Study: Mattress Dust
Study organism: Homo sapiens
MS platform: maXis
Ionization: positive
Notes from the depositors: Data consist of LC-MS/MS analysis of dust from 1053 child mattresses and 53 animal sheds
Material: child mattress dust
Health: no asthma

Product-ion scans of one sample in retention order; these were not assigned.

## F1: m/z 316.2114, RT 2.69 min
305.156	100
217.104	46
150.014	40
125.986	36
261.129	35
132.003	34
101.950	32
122.020	27
272.186	26
113.965	21

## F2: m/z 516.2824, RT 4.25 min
516.281	100
513.275	10
259.072	7
144.073	6
177.114	5

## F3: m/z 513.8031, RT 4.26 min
513.774	100
513.272	93

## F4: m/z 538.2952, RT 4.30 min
538.295	100
177.114	6
535.777	5
144.077	5

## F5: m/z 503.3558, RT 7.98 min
503.354	100
397.169	4

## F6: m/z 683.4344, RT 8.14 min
683.433	100
597.320	2

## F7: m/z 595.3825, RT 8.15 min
595.381	100

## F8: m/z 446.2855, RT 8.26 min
446.283	100
443.786	12
377.216	10
133.088	9

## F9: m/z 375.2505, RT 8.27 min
375.250	100
284.266	17
283.262	9
335.189	5
249.107	5
285.277	4

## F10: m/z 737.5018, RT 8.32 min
737.499	100

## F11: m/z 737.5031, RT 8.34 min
737.499	100
133.082	2

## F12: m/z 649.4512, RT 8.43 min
649.448	100
305.246	6

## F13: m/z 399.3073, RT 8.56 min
399.305	100
309.275	10
310.283	6

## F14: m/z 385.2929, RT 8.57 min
385.291	100
297.277	20
298.283	7

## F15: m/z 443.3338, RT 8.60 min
443.331	100
309.278	22
310.278	5

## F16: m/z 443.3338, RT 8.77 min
443.333	100
441.283	16
309.274	11
310.312	5

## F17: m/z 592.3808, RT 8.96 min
592.377	100
144.080	5
590.381	4
333.193	3
589.890	3

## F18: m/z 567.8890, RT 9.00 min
133.084	100
144.078	82
377.210	46
166.089	40
177.110	38

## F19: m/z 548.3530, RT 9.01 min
548.352	100
144.074	6
133.085	5
177.114	5
333.182	5
221.135	3
289.158	3
375.193	3
525.284	3
166.089	2

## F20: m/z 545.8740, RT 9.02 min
177.110	100
133.085	65
289.165	58
144.075	58
377.211	52
333.185	45
166.089	41
421.236	39
525.292	32
471.332	29

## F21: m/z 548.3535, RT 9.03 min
548.352	100
177.112	7
333.191	5
199.097	5
144.073	4
545.848	3
377.211	3
166.087	3
546.343	3
221.138	2

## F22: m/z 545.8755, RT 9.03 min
144.075	100
133.086	99
177.110	44
333.186	38
210.112	38

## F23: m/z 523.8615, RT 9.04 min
144.077	100
333.188	91
177.113	90
377.208	86
188.102	63
133.085	60
166.090	58
413.284	48
481.262	47
289.160	45

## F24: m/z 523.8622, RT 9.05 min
133.087	100
177.113	57
144.076	54
377.212	42
333.187	41
419.227	27
376.202	25
134.088	24
166.089	20
375.191	20

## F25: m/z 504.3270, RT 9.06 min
504.326	100
144.075	5
133.085	4
377.219	3
501.328	3
177.112	3
333.189	3
166.088	3
502.319	2
501.380	2

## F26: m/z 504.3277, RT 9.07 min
504.327	100
133.084	5
144.075	4
166.089	4
377.217	3
333.191	3
177.114	2
375.198	2
289.159	2
501.314	2

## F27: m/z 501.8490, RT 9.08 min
177.111	100
144.076	97
333.190	97
289.164	92
377.214	91
124.079	55
221.135	52
133.084	51
166.086	47
481.263	47

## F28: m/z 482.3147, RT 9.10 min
482.313	100
144.074	3
377.213	3
177.112	3
479.300	3
133.085	2
188.100	2
166.088	2
289.163	2
333.190	2

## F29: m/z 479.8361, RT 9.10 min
133.086	100
144.077	57
333.187	56
177.112	56
377.214	48
166.089	47
289.162	46
331.176	38
221.139	35
188.103	33

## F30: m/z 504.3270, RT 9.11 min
504.325	100
502.373	8
144.075	7
501.372	7
481.266	6
133.084	6
501.310	5
177.110	5
333.185	4

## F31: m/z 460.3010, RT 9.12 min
460.300	100
377.217	5
177.113	4
144.077	4
133.085	3
457.792	3
437.235	3
413.303	2
419.228	2
443.294	2

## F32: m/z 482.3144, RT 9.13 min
482.313	100
480.298	4
465.243	4
144.076	4
177.112	3
479.804	3

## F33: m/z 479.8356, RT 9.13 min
133.088	100
177.112	62
144.077	51
289.162	34

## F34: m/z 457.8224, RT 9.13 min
133.085	100
289.160	66
377.211	63
144.077	54
177.112	54
333.188	49
437.232	45
334.188	45
166.088	45
221.146	42

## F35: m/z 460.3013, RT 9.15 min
460.299	100
457.294	7
437.241	5
457.349	4
457.788	4
240.105	4

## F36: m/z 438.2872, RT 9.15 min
438.286	100
435.777	22
233.068	11
177.111	11
133.085	9
435.283	9
436.281	8

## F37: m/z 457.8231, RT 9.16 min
144.079	100
189.048	86
375.198	79
377.212	65
166.088	56

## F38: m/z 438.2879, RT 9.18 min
438.287	100
233.069	7
435.280	7
436.290	6
277.101	6
421.237	6

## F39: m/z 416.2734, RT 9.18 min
148.061	100
130.050	66
416.271	59
102.055	42
414.264	18

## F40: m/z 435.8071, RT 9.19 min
233.071	100
170.043	78

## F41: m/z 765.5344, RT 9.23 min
765.531	100

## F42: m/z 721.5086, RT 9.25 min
721.505	100
721.773	1

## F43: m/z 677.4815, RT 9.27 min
677.480	100
677.284	1

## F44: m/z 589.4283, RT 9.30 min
589.427	100

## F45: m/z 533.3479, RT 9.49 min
533.346	100
377.216	7
221.138	7
333.188	6
144.076	5
289.166	5
473.311	4
133.085	4

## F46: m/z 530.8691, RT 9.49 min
177.112	100
144.070	87
331.174	65

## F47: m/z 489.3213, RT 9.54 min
489.320	100
144.076	7
177.112	6
133.087	6
437.242	4
486.308	3
486.819	3
289.157	3
166.088	3
487.363	3

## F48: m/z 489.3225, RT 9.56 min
489.320	100
486.307	8
377.211	6
177.114	5
144.075	5
133.087	4
333.186	4
481.259	4
486.820	3

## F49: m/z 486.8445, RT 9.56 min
333.185	100
481.265	99
133.083	96
377.212	89
177.109	87
289.158	79
144.075	77
166.087	43
218.102	43

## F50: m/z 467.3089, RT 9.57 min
467.306	100
133.086	6
144.075	4
437.228	4
464.800	3
443.298	3
177.109	3

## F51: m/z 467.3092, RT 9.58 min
467.306	100
464.305	7
144.074	6
177.113	5
133.086	4
377.208	4
325.264	3
464.805	3

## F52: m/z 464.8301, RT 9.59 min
133.087	100
437.238	91
188.106	76
177.108	75
421.242	55
377.206	52
166.088	51

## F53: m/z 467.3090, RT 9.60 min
467.306	100
467.807	50

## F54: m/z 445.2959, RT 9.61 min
445.292	100
144.076	10
442.784	9
442.281	6
443.279	6

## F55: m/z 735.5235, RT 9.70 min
735.521	100

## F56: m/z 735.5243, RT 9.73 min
735.521	100

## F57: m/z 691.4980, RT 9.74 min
691.494	100

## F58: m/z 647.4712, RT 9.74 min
647.469	100

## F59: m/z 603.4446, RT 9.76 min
603.443	100

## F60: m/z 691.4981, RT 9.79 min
691.494	100

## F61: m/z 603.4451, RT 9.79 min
603.441	100

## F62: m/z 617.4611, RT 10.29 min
617.460	100

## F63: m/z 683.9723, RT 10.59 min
144.076	100
133.086	77
177.108	74
166.088	45
377.206	41
421.244	29
221.132	29

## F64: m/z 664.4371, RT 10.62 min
664.436	100
144.075	10
133.086	6
210.118	4
166.089	4
221.137	3

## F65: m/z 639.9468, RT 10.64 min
133.085	100
177.111	65
166.090	56
144.076	44
333.184	40
377.210	35
188.103	33
336.250	27

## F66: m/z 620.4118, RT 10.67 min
620.406	100
166.089	9
133.087	9
188.102	7
377.212	7
177.110	6
144.073	5

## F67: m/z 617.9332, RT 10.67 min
615.445	100
177.111	85
133.086	57
166.090	41
221.136	39
188.104	29
421.249	29
377.214	26

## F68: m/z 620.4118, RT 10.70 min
620.410	100
144.076	8
177.111	7
133.084	6

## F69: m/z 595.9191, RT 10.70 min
144.076	100
177.112	96
166.090	87
133.085	83
377.218	83
421.239	54

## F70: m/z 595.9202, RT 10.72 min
144.077	100
177.111	93
188.099	62
133.087	53
166.090	51
155.097	42

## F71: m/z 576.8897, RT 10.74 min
576.885	100
177.106	10
421.240	8
144.073	6

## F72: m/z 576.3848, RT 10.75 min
576.384	100
144.075	6
166.087	6
177.110	5

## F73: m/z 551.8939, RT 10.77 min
177.109	100
144.078	97
166.089	94
133.086	89
421.232	59

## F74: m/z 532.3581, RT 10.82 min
532.359	100
377.212	5
